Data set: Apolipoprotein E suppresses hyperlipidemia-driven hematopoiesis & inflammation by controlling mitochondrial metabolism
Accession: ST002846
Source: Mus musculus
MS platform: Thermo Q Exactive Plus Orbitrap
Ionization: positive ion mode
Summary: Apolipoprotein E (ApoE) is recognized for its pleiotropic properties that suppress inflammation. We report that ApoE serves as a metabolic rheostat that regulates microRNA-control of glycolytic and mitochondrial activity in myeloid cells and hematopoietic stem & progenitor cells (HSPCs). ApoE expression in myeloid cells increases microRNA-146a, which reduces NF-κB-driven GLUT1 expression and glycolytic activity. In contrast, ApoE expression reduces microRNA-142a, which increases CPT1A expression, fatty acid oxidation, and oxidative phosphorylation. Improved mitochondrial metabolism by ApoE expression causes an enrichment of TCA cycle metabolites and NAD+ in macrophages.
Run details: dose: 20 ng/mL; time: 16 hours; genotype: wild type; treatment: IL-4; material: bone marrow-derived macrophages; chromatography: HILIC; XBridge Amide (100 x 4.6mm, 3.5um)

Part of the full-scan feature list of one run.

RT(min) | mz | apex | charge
14.72 | 744.081 | 1.1e6 | 1
14.72 | 175.116 | 1.1e6 | -
14.72 | 158.092 | 2.2e5 | -
14.72 | 189.169 | 1.2e5 | -
14.72 | 766.062 | 1.2e5 | -
14.72 | 119.118 | 9.0e4 | -
14.74 | 147.106 | 4.0e5 | -
14.74 | 174.046 | 7.6e4 | -
14.77 | 147.106 | 5.4e5 | -
14.77 | 147.168 | 2.3e5 | -
14.77 | 640.045 | 1.3e5 | -
14.77 | 692.057 | 8.5e4 | -
14.80 | 170.129 | 3.3e5 | -
14.80 | 147.044 | 2.7e5 | -
14.80 | 130.081 | 1.9e5 | -
14.80 | 191.139 | 1.4e5 | -
14.80 | 98.919 | 1.0e5 | -
14.80 | 698.068 | 9.1e4 | -
14.83 | 654.107 | 1.1e6 | 1
14.83 | 147.119 | 1.1e6 | -
14.83 | 175.128 | 3.4e5 | -
14.83 | 245.081 | 2.8e5 | -
14.83 | 147.133 | 2.5e5 | -
14.83 | 147.122 | 2.2e5 | -
14.83 | 676.087 | 2.2e5 | -
14.83 | 147.090 | 2.1e5 | -
14.83 | 288.132 | 1.7e5 | -
14.83 | 350.228 | 1.5e5 | -
14.83 | 130.081 | 1.5e5 | -
14.83 | 454.112 | 9.6e4 | -
14.83 | 251.085 | 9.3e4 | -
14.86 | 191.077 | 1.0e6 | 1
14.86 | 229.103 | 4.3e5 | -
14.86 | 129.139 | 3.0e5 | -
14.86 | 207.051 | 2.7e5 | -
14.86 | 286.107 | 2.6e5 | -
14.86 | 169.094 | 1.8e5 | -
14.86 | 147.100 | 1.4e5 | -
14.86 | 359.164 | 1.3e5 | -
14.86 | 147.124 | 1.3e5 | -
